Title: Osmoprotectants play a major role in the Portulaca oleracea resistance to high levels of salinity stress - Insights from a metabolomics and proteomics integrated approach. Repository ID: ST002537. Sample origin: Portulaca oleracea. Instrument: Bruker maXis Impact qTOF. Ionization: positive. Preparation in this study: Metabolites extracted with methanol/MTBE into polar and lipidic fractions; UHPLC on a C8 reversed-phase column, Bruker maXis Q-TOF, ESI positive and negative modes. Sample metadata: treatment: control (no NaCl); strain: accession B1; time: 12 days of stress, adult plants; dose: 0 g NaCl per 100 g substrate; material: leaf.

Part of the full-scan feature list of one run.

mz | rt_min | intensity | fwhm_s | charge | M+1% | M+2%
628.376 | 0.11 | 1.5e3 | 4 | - | - | -
413.370 | 0.11 | 1.4e3 | 2 | - | - | -
1130.039 | 0.12 | 1.6e3 | 4 | - | - | -
1071.998 | 0.12 | 1.0e3 | 2 | - | - | -
560.869 | 0.13 | 1.5e3 | 3 | - | - | -
829.034 | 0.13 | 1.3e3 | 2 | - | - | -
926.162 | 0.13 | 9.9e2 | 5 | - | - | -
1243.972 | 0.13 | 9.0e2 | 3 | - | - | -
300.896 | 0.14 | 9.7e2 | 16 | - | - | -
810.080 | 0.14 | 8.2e2 | 5 | - | - | -
700.841 | 0.16 | 9.7e2 | 4 | - | - | -
438.378 | 0.17 | 9.7e2 | 14 | - | - | -
372.319 | 0.17 | 8.4e2 | 4 | - | - | -
306.141 | 0.21 | 9.1e2 | 18 | - | - | -
505.853 | 0.22 | 1.6e3 | 71 | - | - | -
486.306 | 0.23 | 9.8e2 | 11 | - | - | -
345.137 | 0.23 | 9.0e2 | 6 | - | - | -
322.915 | 0.23 | 8.9e2 | 3 | - | - | -
955.182 | 0.24 | 8.2e2 | 9 | - | - | -
526.431 | 0.24 | 8.0e2 | 6 | - | - | -
353.265 | 0.24 | 9.0e2 | 7 | - | - | -
371.227 | 0.24 | 8.2e2 | 11 | - | - | -
512.414 | 0.24 | 7.9e2 | 7 | - | - | -
739.534 | 0.25 | 8.1e2 | 3 | - | - | -
681.494 | 0.26 | 8.4e2 | 7 | - | - | -
299.257 | 0.27 | 8.8e2 | 4 | - | - | -
331.923 | 0.27 | 8.4e2 | 6 | - | - | -
867.618 | 0.27 | 7.9e2 | 5 | - | - | -
954.683 | 0.27 | 7.8e2 | 9 | - | - | -
1223.995 | 0.28 | 8.2e2 | 3 | - | - | -
943.988 | 0.28 | 7.6e2 | 7 | - | - | -
378.899 | 0.28 | 1.0e3 | 23 | - | - | -
926.167 | 0.29 | 8.4e2 | 5 | - | - | -
604.835 | 0.31 | 1.1e3 | 37 | - | - | -
373.933 | 0.31 | 8.2e2 | 8 | - | - | -
661.813 | 0.33 | 8.0e2 | 5 | - | - | -
294.205 | 0.33 | 1.1e3 | 13 | - | - | -
453.784 | 0.35 | 1.3e3 | 13 | - | - | -
431.240 | 0.36 | 1.0e3 | 13 | - | - | -
306.894 | 0.36 | 9.0e2 | 16 | - | - | -
299.160 | 0.36 | 8.6e2 | 6 | - | - | -
360.322 | 0.37 | 8.2e2 | 5 | - | - | -
925.661 | 0.37 | 7.9e2 | 4 | - | - | -
659.981 | 0.37 | 7.8e2 | 4 | - | - | -
457.261 | 0.38 | 1.7e3 | 37 | - | - | -
509.848 | 0.38 | 1.1e3 | 33 | - | - | -
867.618 | 0.38 | 9.7e2 | 4 | - | - | -
331.922 | 0.38 | 9.3e2 | 8 | - | - | -
353.266 | 0.40 | 1.1e3 | 21 | - | - | -
720.190 | 0.41 | 8.9e2 | 7 | - | - | -
295.919 | 0.41 | 8.3e2 | 5 | - | - | -
315.154 | 0.42 | 1.0e3 | 3 | - | - | -
431.240 | 0.43 | 8.6e2 | 3 | - | - | -
345.137 | 0.43 | 8.2e2 | 4 | - | - | -
362.926 | 0.44 | 1.7e3 | 45 | - | - | -
362.866 | 0.46 | 1.2e3 | 6 | - | - | -
457.261 | 0.48 | 1.7e3 | 37 | - | - | -
726.566 | 0.50 | 1.0e3 | 17 | - | - | -
321.315 | 0.51 | 7.7e2 | 5 | - | - | -
363.310 | 0.52 | 8.7e2 | 4 | - | - | -
506.852 | 0.52 | 7.9e2 | 4 | - | - | -
925.659 | 0.53 | 8.5e2 | 4 | - | - | -
725.562 | 0.53 | 1.3e3 | 41 | - | - | -
526.432 | 0.53 | 8.4e2 | 4 | - | - | -
424.896 | 0.55 | 1.3e3 | 45 | - | - | -
867.619 | 0.55 | 9.0e2 | 5 | - | - | -
406.328 | 0.56 | 9.1e2 | 7 | - | - | -
758.549 | 0.57 | 8.0e2 | 2 | - | - | -
523.863 | 0.58 | 1.1e3 | 33 | - | - | -
739.536 | 0.58 | 8.3e2 | 21 | - | - | -
954.682 | 0.58 | 7.7e2 | 4 | - | - | -
307.299 | 0.58 | 1.1e3 | 13 | - | - | -
297.242 | 0.58 | 9.0e2 | 5 | - | - | -
306.142 | 0.59 | 9.9e2 | 8 | - | - | -
323.331 | 0.59 | 7.9e2 | 4 | - | - | -
430.912 | 0.60 | 9.0e2 | 17 | - | - | -
704.632 | 0.60 | 8.1e2 | 13 | - | - | -
495.832 | 0.61 | 1.2e3 | 35 | - | - | -
287.235 | 0.62 | 9.5e2 | 11 | - | - | -
486.305 | 0.63 | 1.0e3 | 29 | - | - | -
780.558 | 0.63 | 8.4e2 | 9 | - | - | -
461.362 | 0.63 | 7.9e2 | 7 | - | - | -
297.878 | 0.63 | 1.5e3 | 41 | - | - | -
354.285 | 0.63 | 9.4e2 | 5 | - | - | -
362.866 | 0.63 | 8.9e2 | 8 | - | - | -
388.252 | 0.64 | 1.0e3 | 6 | - | - | -
345.143 | 0.66 | 9.9e2 | 9 | - | - | -
984.205 | 0.66 | 9.0e2 | 4 | - | - | -
321.314 | 0.66 | 8.1e2 | 3 | - | - | -
378.900 | 0.67 | 8.3e2 | 16 | - | - | -
726.567 | 0.68 | 8.5e2 | 13 | - | - | -
896.642 | 0.68 | 7.8e2 | 5 | - | - | -
306.894 | 0.68 | 1.0e3 | 18 | - | - | -
810.079 | 0.68 | 9.5e2 | 3 | - | - | -
758.884 | 0.69 | 1.0e3 | 10 | - | - | -
308.194 | 0.69 | 7.9e2 | 6 | - | - | -
954.684 | 0.70 | 7.9e2 | 4 | - | - | -
781.058 | 0.73 | 8.0e2 | 9 | - | - | -
867.620 | 0.73 | 8.4e2 | 7 | - | - | -
506.850 | 0.73 | 7.7e2 | 5 | - | - | -
372.885 | 0.74 | 8.6e2 | 13 | - | - | -
620.809 | 0.74 | 8.0e2 | 3 | - | - | -
377.327 | 0.74 | 8.0e2 | 4 | - | - | -
356.909 | 0.75 | 1.6e3 | 20 | - | - | -
339.344 | 0.75 | 1.4e3 | 48 | - | - | -
983.701 | 0.75 | 9.2e2 | 4 | - | - | -
431.241 | 0.77 | 1.0e3 | 24 | - | - | -
331.923 | 0.77 | 8.8e2 | 16 | - | - | -
739.535 | 0.77 | 7.7e2 | 5 | - | - | -
299.874 | 0.80 | 9.0e2 | 5 | - | - | -
780.555 | 0.81 | 1.2e3 | 6 | - | - | -
984.200 | 0.81 | 7.7e2 | 2 | - | - | -
345.134 | 0.81 | 7.6e2 | 2 | - | - | -
471.794 | 0.83 | 1.4e3 | 7 | - | - | -
720.190 | 0.83 | 9.3e2 | 16 | - | - | -
470.332 | 0.83 | 1.3e3 | 110 | - | - | -
925.661 | 0.84 | 1.1e3 | 9 | - | - | -
490.860 | 0.85 | 1.2e3 | 24 | - | - | -
510.847 | 0.85 | 9.6e2 | 7 | - | - | -
377.325 | 0.85 | 8.7e2 | 4 | - | - | -
483.344 | 0.85 | 7.8e2 | 6 | - | - | -
372.318 | 0.86 | 1.5e3 | 19 | - | - | -
778.232 | 0.86 | 1.3e3 | 6 | - | - | -
300.896 | 0.86 | 1.3e3 | 13 | - | - | -
297.242 | 0.86 | 7.6e2 | 6 | - | - | -
300.202 | 0.87 | 9.2e2 | 5 | - | - | -
436.278 | 0.87 | 8.5e2 | 6 | - | - | -
308.192 | 0.90 | 8.3e2 | 8 | - | - | -
495.833 | 0.91 | 1.6e3 | 16 | - | - | -
509.848 | 0.92 | 1.6e3 | 15 | - | - | -
496.832 | 0.92 | 8.7e2 | 7 | - | - | -
867.626 | 0.92 | 8.4e2 | 3 | - | - | -
545.197 | 0.93 | 1.5e3 | 3 | - | - | -
641.218 | 0.93 | 1.4e3 | 3 | - | - | -
429.073 | 0.93 | 9.6e2 | 3 | - | - | -
350.117 | 0.93 | 8.2e2 | 3 | - | - | -
360.322 | 0.93 | 8.2e2 | 7 | - | - | -
307.099 | 0.93 | 1.7e3 | 3 | - | - | -
625.224 | 0.93 | 1.6e3 | 3 | - | - | -
643.234 | 0.93 | 1.4e3 | 3 | - | - | -
605.218 | 0.93 | 1.4e3 | 2 | - | - | -
343.105 | 0.93 | 1.4e3 | 2 | - | - | -
315.156 | 0.93 | 1.3e3 | 34 | - | - | -
395.075 | 0.93 | 1.3e3 | 3 | - | - | -
479.131 | 0.93 | 9.6e2 | 3 | - | - | -
548.187 | 0.93 | 9.1e2 | 2 | - | - | -
417.151 | 0.94 | 1.4e3 | 2 | - | - | -
445.148 | 0.94 | 1.4e3 | 3 | - | - | -
399.128 | 0.94 | 1.4e3 | 3 | - | - | -
697.339 | 0.94 | 1.2e3 | 3 | - | - | -
727.347 | 0.94 | 1.2e3 | 2 | - | - | -
647.230 | 0.94 | 1.1e3 | 2 | - | - | -
369.118 | 0.94 | 1.1e3 | 4 | - | - | -
693.274 | 0.94 | 9.6e2 | 2 | - | - | -
353.064 | 0.94 | 8.8e2 | 2 | - | - | -
493.838 | 0.94 | 7.7e2 | 7 | - | - | -
441.298 | 0.95 | 1.5e3 | 46 | - | - | -
442.126 | 0.95 | 1.1e3 | 2 | - | - | -
386.159 | 0.95 | 9.0e2 | 2 | - | - | -
406.329 | 0.95 | 8.0e2 | 6 | - | - | -
291.104 | 0.96 | 1.2e3 | 3 | - | - | -
327.082 | 0.96 | 1.2e3 | 5 | - | - | -
303.084 | 0.96 | 1.2e3 | 2 | - | - | -
545.327 | 0.96 | 1.2e3 | 4 | - | - | -
371.072 | 0.96 | 1.1e3 | 2 | - | - | -
381.152 | 0.96 | 9.5e2 | 4 | - | - | -
423.112 | 0.97 | 1.7e3 | 3 | - | - | -
385.136 | 0.97 | 1.2e3 | 4 | - | - | -
377.134 | 0.97 | 9.2e2 | 3 | - | - | -
525.303 | 0.97 | 8.2e2 | 3 | - | - | -
387.201 | 0.98 | 1.5e3 | 3 | - | - | -
347.134 | 0.98 | 1.3e3 | 4 | - | - | -
369.152 | 0.98 | 1.2e3 | 4 | - | - | -
858.745 | 0.98 | 1.2e3 | 2 | 1 | 61 | -
315.105 | 0.98 | 1.1e3 | 3 | - | - | -
457.147 | 0.98 | 9.7e2 | 2 | - | - | -
1152.653 | 0.98 | 8.9e2 | 2 | - | - | -
385.181 | 0.98 | 8.7e2 | 5 | - | - | -
405.165 | 0.98 | 8.4e2 | 3 | - | - | -
538.215 | 0.98 | 8.2e2 | 2 | - | - | -
457.218 | 0.98 | 1.5e3 | 3 | - | - | -
531.349 | 0.98 | 1.5e3 | 3 | - | - | -
388.254 | 0.98 | 1.4e3 | 18 | - | - | -
362.100 | 0.98 | 1.2e3 | 2 | - | - | -
373.142 | 0.98 | 1.2e3 | 4 | - | - | -
473.829 | 0.98 | 1.1e3 | 50 | - | - | -
488.286 | 0.98 | 8.5e2 | 2 | - | - | -
681.490 | 0.98 | 7.6e2 | 2 | - | - | -
395.204 | 0.99 | 1.4e3 | 4 | - | - | -
413.212 | 0.99 | 1.1e3 | 4 | - | - | -
420.222 | 0.99 | 1.1e3 | 3 | - | - | -
293.099 | 0.99 | 1.0e3 | 3 | - | - | -
529.333 | 0.99 | 1.0e3 | 3 | - | - | -
320.186 | 0.99 | 9.8e2 | 3 | - | - | -
359.169 | 0.99 | 9.2e2 | 4 | - | - | -
404.228 | 0.99 | 8.7e2 | 3 | - | - | -
327.139 | 0.99 | 8.6e2 | 3 | - | - | -
324.149 | 0.99 | 7.8e2 | 5 | - | - | -
378.168 | 1.00 | 1.6e3 | 3 | - | - | -
285.130 | 1.00 | 1.6e3 | 2 | - | - | -
